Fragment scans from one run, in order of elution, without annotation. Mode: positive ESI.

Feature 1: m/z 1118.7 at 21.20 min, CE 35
681.2=1.000 / 759.1=0.278 / 775.6=0.192 / 1058.6=0.490 / 1100.4=0.472

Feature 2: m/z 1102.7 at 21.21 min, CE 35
485.3=0.175 / 486.3=0.294 / 608.3=0.117 / 647.4=0.132 / 648.4=0.218 / 665.3=0.881 / 666.4=1.000 / 893.4=0.119 / 1044.4=0.308 / 1084.5=0.534

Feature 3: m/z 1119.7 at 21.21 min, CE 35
658.3=0.394 / 795.4=0.173 / 1086.1=1.000

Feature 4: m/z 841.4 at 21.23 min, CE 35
652.3=0.184 / 666.2=0.126 / 684.3=0.362 / 755.3=0.166 / 773.3=0.328 / 787.1=0.120 / 791.2=0.915 / 805.3=0.148 / 809.2=0.482 / 823.1=1.000

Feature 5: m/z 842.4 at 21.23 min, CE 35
653.2=0.171 / 685.4=0.238 / 756.1=0.146 / 774.2=0.346 / 788.1=0.125 / 792.2=0.880 / 806.1=0.171 / 809.7=0.105 / 810.4=0.395 / 824.1=1.000

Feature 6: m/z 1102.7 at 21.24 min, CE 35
485.2=0.198 / 486.2=0.286 / 607.5=0.106 / 647.3=0.229 / 648.3=0.286 / 665.3=0.854 / 666.2=1.000 / 892.4=0.106 / 1044.3=0.369 / 1084.5=0.474

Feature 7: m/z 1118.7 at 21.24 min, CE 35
654.4=0.588 / 949.0=0.564 / 957.2=0.443 / 1083.2=1.000 / 1102.2=0.444

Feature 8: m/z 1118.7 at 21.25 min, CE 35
482.4=0.293 / 1042.2=1.000

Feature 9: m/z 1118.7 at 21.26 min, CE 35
462.2=1.000 / 560.5=0.186 / 666.8=0.391 / 793.1=0.595 / 1086.4=0.618

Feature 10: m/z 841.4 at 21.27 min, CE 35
608.3=0.112 / 652.2=0.221 / 684.2=0.425 / 755.2=0.252 / 773.3=0.441 / 787.2=0.156 / 791.3=0.884 / 805.2=0.195 / 809.2=0.698 / 823.3=1.000

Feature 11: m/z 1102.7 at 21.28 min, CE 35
485.3=0.145 / 486.2=0.113 / 647.4=0.183 / 648.4=0.155 / 665.3=0.655 / 666.4=1.000 / 746.4=0.070 / 1044.4=0.203 / 1084.0=0.078 / 1084.7=0.353

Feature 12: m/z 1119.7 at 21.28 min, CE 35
811.3=1.000 / 816.3=0.357 / 987.9=0.584

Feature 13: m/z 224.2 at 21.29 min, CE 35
160.1=0.118 / 161.1=0.202 / 165.1=0.117 / 182.5=0.132 / 183.2=0.169 / 197.1=0.316 / 199.0=0.154 / 206.1=0.201 / 207.2=1.000 / 208.1=0.213

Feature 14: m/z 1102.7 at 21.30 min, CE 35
485.4=0.130 / 486.4=0.200 / 608.3=0.113 / 647.2=0.150 / 648.2=0.303 / 665.3=0.621 / 666.3=1.000 / 893.3=0.117 / 1044.5=0.254 / 1084.5=0.413

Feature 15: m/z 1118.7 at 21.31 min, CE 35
510.0=0.178 / 927.7=0.792 / 957.5=1.000 / 1014.5=0.424

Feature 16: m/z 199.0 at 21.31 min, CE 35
69.0=0.429 / 81.1=0.539 / 83.0=1.000 / 93.1=0.334 / 95.1=0.450 / 97.1=0.896 / 100.2=0.355 / 107.2=0.531 / 111.1=0.330 / 121.1=0.543

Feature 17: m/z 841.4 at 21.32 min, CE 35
626.2=0.135 / 652.2=0.198 / 679.0=0.339 / 684.3=0.274 / 755.2=0.216 / 773.0=0.402 / 791.3=0.779 / 805.2=0.214 / 809.2=0.566 / 823.1=1.000

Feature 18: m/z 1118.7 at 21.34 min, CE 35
339.5=0.431 / 666.3=0.281 / 898.2=1.000

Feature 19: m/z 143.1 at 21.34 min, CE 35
71.1=0.045 / 97.1=0.083 / 102.1=0.851 / 107.1=0.029 / 115.2=0.054 / 120.0=0.076 / 122.5=0.275 / 125.1=1.000 / 131.4=0.082 / 134.1=0.039

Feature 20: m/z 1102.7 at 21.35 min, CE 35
485.3=0.195 / 486.3=0.171 / 647.3=0.203 / 648.4=0.352 / 665.3=0.801 / 666.3=1.000 / 892.5=0.131 / 971.3=0.118 / 1044.3=0.276 / 1084.5=0.371

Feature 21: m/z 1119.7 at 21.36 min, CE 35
607.4=0.385 / 876.1=0.480 / 957.2=0.391 / 1004.3=0.877 / 1065.0=0.434 / 1087.0=0.344 / 1101.3=1.000

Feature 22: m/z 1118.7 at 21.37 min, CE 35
354.2=0.621 / 794.2=0.884 / 1101.0=1.000

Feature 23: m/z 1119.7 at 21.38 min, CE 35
825.3=0.608 / 1005.6=0.666 / 1063.3=0.871 / 1069.3=1.000 / 1101.5=0.464

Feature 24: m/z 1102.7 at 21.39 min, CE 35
485.3=0.160 / 486.4=0.263 / 607.3=0.105 / 647.3=0.272 / 648.3=0.212 / 665.2=0.825 / 666.2=1.000 / 892.5=0.102 / 1044.5=0.246 / 1084.5=0.502

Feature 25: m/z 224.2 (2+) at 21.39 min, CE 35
154.1=0.077 / 161.1=0.114 / 179.0=0.067 / 183.0=0.212 / 188.0=0.102 / 189.1=0.085 / 197.0=0.208 / 206.2=0.134 / 207.1=1.000 / 208.1=0.144

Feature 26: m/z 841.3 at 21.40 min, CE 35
647.3=0.321 / 652.2=0.302 / 679.1=0.476 / 684.2=0.254 / 773.0=0.203 / 791.3=0.416 / 805.2=0.151 / 809.3=0.314 / 818.8=1.000 / 823.0=0.387

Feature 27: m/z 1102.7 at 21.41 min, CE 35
485.2=0.135 / 486.2=0.186 / 647.1=0.167 / 648.2=0.250 / 665.2=0.671 / 666.3=1.000 / 893.3=0.113 / 971.2=0.094 / 1044.5=0.156 / 1084.4=0.379

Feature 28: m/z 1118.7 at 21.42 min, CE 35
794.4=1.000 / 986.4=0.083 / 997.5=0.394

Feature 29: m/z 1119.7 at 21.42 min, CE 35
810.6=0.312 / 875.4=0.385 / 887.8=0.111 / 969.5=1.000 / 1033.4=0.420

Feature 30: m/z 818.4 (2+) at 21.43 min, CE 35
665.9=0.113 / 680.1=0.399 / 736.5=0.656 / 778.0=0.509 / 786.6=1.000 / 801.1=0.133 / 1065.4=0.120 / 1164.5=0.349 / 1165.5=0.125 / 1221.5=0.124

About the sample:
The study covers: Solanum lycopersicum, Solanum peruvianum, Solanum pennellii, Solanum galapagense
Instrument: LTQ-FT (Thermo Fisher Scientific)
Sample: tissue: fruit; cultivar: Furikoma; organism: Solanum lycopersicum
Title: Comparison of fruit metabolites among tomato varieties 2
